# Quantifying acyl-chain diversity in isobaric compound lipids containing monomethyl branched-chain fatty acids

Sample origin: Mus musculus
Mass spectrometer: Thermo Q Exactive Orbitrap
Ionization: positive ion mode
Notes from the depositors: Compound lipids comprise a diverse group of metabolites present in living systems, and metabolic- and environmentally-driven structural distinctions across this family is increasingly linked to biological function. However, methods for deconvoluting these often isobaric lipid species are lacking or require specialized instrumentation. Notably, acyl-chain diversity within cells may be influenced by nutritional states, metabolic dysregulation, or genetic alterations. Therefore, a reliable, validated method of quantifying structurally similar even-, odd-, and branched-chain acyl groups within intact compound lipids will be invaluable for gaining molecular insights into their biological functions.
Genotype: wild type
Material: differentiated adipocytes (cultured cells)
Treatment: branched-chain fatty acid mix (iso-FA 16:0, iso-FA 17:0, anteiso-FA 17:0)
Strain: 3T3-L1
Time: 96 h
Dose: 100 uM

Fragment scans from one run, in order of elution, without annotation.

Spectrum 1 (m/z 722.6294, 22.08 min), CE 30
60.0810, 999
83.8901, 527
89.0596, 611
92.0101, 727
100.8990, 441
147.8996, 509

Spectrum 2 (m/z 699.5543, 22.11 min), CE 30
64.9895, 238
71.0856, 299
74.0959, 301
82.1050, 261
92.0111, 306
225.1068, 265
301.0073, 314
305.9995, 326
330.2997, 296
341.3696, 328
342.3661, 290
368.9482, 352
377.1804, 293
423.3443, 430
445.3288, 391
599.9557, 341
699.5450, 999

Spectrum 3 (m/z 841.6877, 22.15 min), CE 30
78.8721, 280
92.0079, 363
144.0753, 300
171.8664, 293
184.0728, 730
214.1940, 311
263.1560, 325
587.4645, 455
696.1061, 300
841.6779, 999

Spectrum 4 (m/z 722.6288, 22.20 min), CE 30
53.9608, 332
88.9789, 382
89.0593, 999
92.0091, 774
102.1271, 592
134.8336, 400
144.0749, 447
567.1127, 470
646.8558, 508

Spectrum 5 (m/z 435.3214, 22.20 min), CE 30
68.0723, 661
69.9848, 636
88.9668, 654
89.0063, 779
92.0103, 995
149.0231, 999
230.8022, 763
248.1687, 718

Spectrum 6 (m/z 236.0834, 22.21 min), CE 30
92.0113, 83
107.0204, 59
111.0637, 57
132.1221, 53
190.2334, 59
217.8497, 58
236.0830, 999

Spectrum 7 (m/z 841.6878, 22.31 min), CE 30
71.0851, 666
92.0070, 814
92.0118, 999
237.9750, 756
374.7379, 685
841.6791, 940

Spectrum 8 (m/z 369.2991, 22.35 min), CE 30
57.0336, 973
57.0699, 999
71.0854, 486
216.1398, 432
369.2950, 648

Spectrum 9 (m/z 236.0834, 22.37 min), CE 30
81.0627, 59
127.1663, 69
162.9351, 59
174.8012, 68
175.1080, 64
184.9943, 64
236.0832, 999

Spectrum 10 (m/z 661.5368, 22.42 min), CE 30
92.0087, 999
306.9662, 367
445.9402, 339
594.7627, 326
661.5280, 957

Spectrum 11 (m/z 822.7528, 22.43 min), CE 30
70.0995, 304
71.0853, 476
81.0694, 533
92.0078, 999
95.0854, 386
123.1173, 318
241.9795, 299
523.2300, 345

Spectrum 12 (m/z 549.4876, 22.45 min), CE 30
55.0545, 226
57.0700, 715
67.0540, 412
69.0699, 450
71.0855, 618
81.0696, 672
83.0853, 334
85.1008, 363
88.1118, 280
92.0070, 419
92.0120, 435
93.0363, 394
95.0853, 737
102.1273, 492
109.1011, 693
163.9575, 260
549.4822, 999

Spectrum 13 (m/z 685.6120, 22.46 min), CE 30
57.0697, 553
64.0161, 504
71.0854, 691
81.0697, 596
99.0805, 971
140.9529, 733
184.0999, 740
355.1815, 633
411.3352, 999
413.3515, 683

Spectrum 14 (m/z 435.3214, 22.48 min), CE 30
55.3735, 809
92.0100, 986
112.2358, 866
124.6011, 910
143.9186, 999
197.8837, 965
215.6373, 885

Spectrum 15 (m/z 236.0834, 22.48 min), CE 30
54.1865, 45
59.3679, 49
69.2532, 53
84.2165, 52
92.0092, 79
116.8768, 58
119.8228, 56
129.3994, 54
143.8020, 60
146.5231, 55
153.6188, 61
178.5364, 59
236.0834, 999

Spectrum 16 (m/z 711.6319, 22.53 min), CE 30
69.8851, 613
88.9226, 903
92.0095, 896
138.0651, 709
144.0200, 809
147.0593, 720
176.1776, 783
194.1099, 866
326.1946, 885
361.9816, 880
575.9352, 960
605.2459, 999
641.5556, 895

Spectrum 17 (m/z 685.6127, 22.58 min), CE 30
57.0703, 371
71.0492, 866
72.0526, 486
110.1054, 440
121.0643, 506
131.0812, 433
271.9671, 468
385.3218, 702
399.1984, 501
411.3380, 885
412.3411, 599
449.8901, 566
478.3373, 543
580.5317, 999

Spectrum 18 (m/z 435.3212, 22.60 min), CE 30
56.9845, 655
69.0386, 800
92.0092, 955
127.1442, 760
138.8380, 789
250.2072, 999

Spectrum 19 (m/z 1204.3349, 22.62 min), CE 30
91.0570, 431
92.0098, 875
167.0552, 470
182.1157, 210
225.0423, 442
239.0947, 573
299.0610, 999
300.0631, 351
355.0700, 320
359.0246, 552
586.3118, 221
837.6638, 248
850.5241, 233
1082.4827, 273
1110.9968, 256

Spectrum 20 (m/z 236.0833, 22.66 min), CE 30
124.1563, 60
140.0762, 50
184.2286, 52
236.0831, 999

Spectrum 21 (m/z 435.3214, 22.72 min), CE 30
60.0508, 721
68.0846, 647
134.9102, 819
345.1403, 949
416.8889, 999

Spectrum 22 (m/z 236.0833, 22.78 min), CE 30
51.0755, 39
76.9098, 44
100.1146, 49
236.0831, 999

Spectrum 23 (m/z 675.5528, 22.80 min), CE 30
92.0087, 131
95.0850, 163
123.1167, 145
165.1836, 118
362.7722, 128
381.0782, 132
383.3161, 217
397.3363, 127
419.3138, 210
547.3141, 149
642.9271, 131
653.1601, 121
675.5474, 999

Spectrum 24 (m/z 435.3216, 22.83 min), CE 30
51.8948, 239
66.9326, 285
88.1118, 268
92.0062, 470
92.0122, 999
124.8931, 291

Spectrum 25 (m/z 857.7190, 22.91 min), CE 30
92.0108, 418
184.0209, 373
485.9278, 444
664.8541, 457
857.7104, 999

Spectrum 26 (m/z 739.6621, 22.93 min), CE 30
60.0808, 981
62.0752, 608
92.0103, 999
329.8192, 995
353.9901, 836
368.8838, 982
418.1989, 843
467.3995, 925
612.8266, 851
696.1391, 834

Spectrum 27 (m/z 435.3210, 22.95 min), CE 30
56.0553, 665
92.0091, 999
139.8783, 872
335.7634, 873
360.8830, 956

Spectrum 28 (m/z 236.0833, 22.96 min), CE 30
55.5814, 56
70.6989, 60
99.3329, 67
102.6612, 74
108.8163, 73
116.5388, 87
132.2576, 67
136.3426, 65
210.8735, 73
236.0833, 999

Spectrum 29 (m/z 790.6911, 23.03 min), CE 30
60.0557, 215
92.0092, 999
92.0148, 270
97.0891, 237
97.1224, 233
98.9374, 271
273.2173, 257

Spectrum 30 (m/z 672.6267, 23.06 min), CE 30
68.0825, 71
92.0086, 148
103.0194, 79
114.9311, 65
126.1549, 64
672.6209, 999

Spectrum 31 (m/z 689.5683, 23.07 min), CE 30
71.0852, 302
92.0088, 429
99.0804, 231
376.1729, 225
411.3464, 424
433.3304, 319
689.5717, 999

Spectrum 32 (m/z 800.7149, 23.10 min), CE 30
60.0809, 41
69.0700, 19
71.9899, 16
88.8734, 20
92.0067, 20
92.0120, 37
93.0698, 20
102.1273, 999
109.1027, 17
182.0469, 20
186.8272, 22
278.0865, 28
325.8151, 20
336.3601, 19
343.8850, 21
484.1045, 27

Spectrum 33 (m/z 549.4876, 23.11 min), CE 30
57.0702, 582
67.0542, 535
69.0699, 548
71.0856, 444
75.0261, 252
81.0696, 452
85.0687, 288
85.1011, 321
93.0364, 331
95.0856, 999
96.9266, 291
97.1015, 319
102.1272, 420
109.1009, 486
122.1614, 320
122.8352, 267
123.1166, 368
250.0441, 316
549.4806, 593

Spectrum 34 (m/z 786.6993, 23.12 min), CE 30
57.0699, 14
88.1118, 999
221.9646, 15
319.2701, 17
519.8927, 17
555.7261, 18
555.8098, 18
700.4259, 18

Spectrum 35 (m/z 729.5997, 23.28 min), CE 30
52.9238, 82
53.0158, 82
55.9893, 80
56.0672, 70
57.0700, 172
83.0852, 123
92.0075, 198
92.0135, 204
95.0853, 172
111.0167, 87
121.1012, 125
128.9916, 87
346.4094, 107
451.3792, 165
473.3549, 165
563.4980, 162
729.5935, 999

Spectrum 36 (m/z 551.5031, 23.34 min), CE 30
57.0700, 926
69.0699, 378
71.0856, 831
81.0699, 510
85.1012, 468
92.0120, 935
95.0854, 652
106.0720, 353
126.1441, 329
551.4964, 999

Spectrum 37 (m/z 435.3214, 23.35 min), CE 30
71.0856, 781
85.0695, 632
92.0101, 999
116.0779, 660
120.9255, 728
273.1642, 905
285.7444, 756

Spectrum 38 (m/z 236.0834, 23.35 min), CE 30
97.9022, 48
110.8658, 56
121.0450, 57
236.0833, 999

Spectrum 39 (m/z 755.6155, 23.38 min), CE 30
57.0701, 241
74.0964, 475
83.0852, 224
90.9566, 230
92.0086, 819
121.1012, 253
121.1098, 238
222.9443, 245
467.5587, 270
702.6742, 301
755.6062, 999

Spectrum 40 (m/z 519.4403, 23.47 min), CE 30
55.0544, 348
67.0540, 487
69.0699, 999
79.0543, 184
81.0695, 649
83.0853, 619
93.0696, 408
95.0856, 623
97.1011, 388
107.0850, 154
109.1010, 350
111.1171, 169
121.1011, 586
128.8250, 129
135.1167, 287
149.1326, 158
209.1879, 139
235.2449, 131
237.2215, 190
501.9576, 159
519.4355, 619
